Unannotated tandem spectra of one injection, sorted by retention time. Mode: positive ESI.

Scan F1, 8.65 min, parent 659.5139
STRONG (> 25 %) at m/z 262.2375 356.1859 516.4742 517.4781 534.4855 535.4875.
WEAK (≤ 25 %) at m/z 263.2411 296.2457 325.2029 326.2092 357.1915 486.4653 518.4822 536.4919.

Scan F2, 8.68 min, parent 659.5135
STRONG (> 25 %) at m/z 262.2379 516.4741 517.4772 534.4855 535.4880.
WEAK (≤ 25 %) at m/z 245.2100 263.2408 296.2456 350.2950 356.1860 357.1905 486.4628 518.4803 536.4915.

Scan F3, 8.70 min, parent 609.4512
STRONG (> 25 %) at m/z 119.0569 133.0742 147.0899 159.0931 161.1088 171.0929 173.1085 175.1257 185.1103 241.1782 259.1902 333.2300 355.1778 609.4508.

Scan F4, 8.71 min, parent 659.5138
STRONG (> 25 %) at m/z 262.2380 516.4744 517.4774 534.4858 535.4891.
WEAK (≤ 25 %) at m/z 263.2410 296.2458 350.2964 356.1851 486.4634 498.4644 518.4810 536.4905 657.4351.

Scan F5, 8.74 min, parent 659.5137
STRONG (> 25 %) at m/z 262.2370 516.4745 517.4775 534.4850 535.4886.
WEAK (≤ 25 %) at m/z 245.2090 263.2416 296.2445 325.2013 350.2949 486.4639 518.4805 536.4926 657.4359.

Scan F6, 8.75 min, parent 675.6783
STRONG (> 25 %) at m/z 338.3302 339.1809 339.3342 341.1967 530.5200 548.5369 673.4541.
WEAK (≤ 25 %) at m/z 264.2540 303.2924 321.3022 356.1803 529.5129 531.5354 547.5276.

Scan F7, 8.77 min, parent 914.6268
STRONG (> 25 %) at m/z 104.0761 257.2104 280.2507 554.4908 572.5016 910.7159 911.7228 912.7237.
WEAK (≤ 25 %) at m/z 305.9685 376.3097 394.3243 510.3891 896.6060 911.5715.

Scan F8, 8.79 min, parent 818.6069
STRONG (> 25 %) at m/z 146.9558 635.5365 759.5319 760.5358 818.6074.
WEAK (≤ 25 %) at m/z 85.0675 86.0628 184.0516 613.5565 614.5627 636.5417 637.5416 761.5421 816.6062.

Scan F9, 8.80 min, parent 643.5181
STRONG (> 25 %) at m/z 262.2381 280.2488 500.4788 501.4839 518.4904 519.4930.
WEAK (≤ 25 %) at m/z 263.2410 264.2539 325.2021 341.1991 502.4918 520.5026 522.5220 641.4229.

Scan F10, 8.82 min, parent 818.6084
STRONG (> 25 %) at m/z 635.5388 759.5341 760.5363 818.6071.
WEAK (≤ 25 %) at m/z 86.0615 146.9566 184.0515 613.5532 614.5538 636.5395 637.5427 761.5399 763.5193 816.6010.

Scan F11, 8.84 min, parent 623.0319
STRONG (> 25 %) at m/z 477.9853 540.0038 558.0164 623.0317.
WEAK (≤ 25 %) at m/z 331.9414 351.9503 353.9456 393.9629 413.9698 415.9659 455.9819 457.9772 475.9894 541.0070.

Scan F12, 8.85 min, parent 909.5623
STRONG (> 25 %) at m/z 909.5609.
WEAK (≤ 25 %) at m/z 104.0757 132.0747 184.0495 313.2596 653.3110 653.5527 654.3235 659.3643 660.3651 661.3719 747.5072 907.5790 907.6342.

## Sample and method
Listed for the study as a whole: Sarcophyton glaucum, Sarcophyton trocheliophorum
Instrument: maXis
This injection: extract: dichloromethane-methanol (1:1); method: C18 reverse phase, ESI positive, maXis
Project: Sarcophyton coral samples from Palau
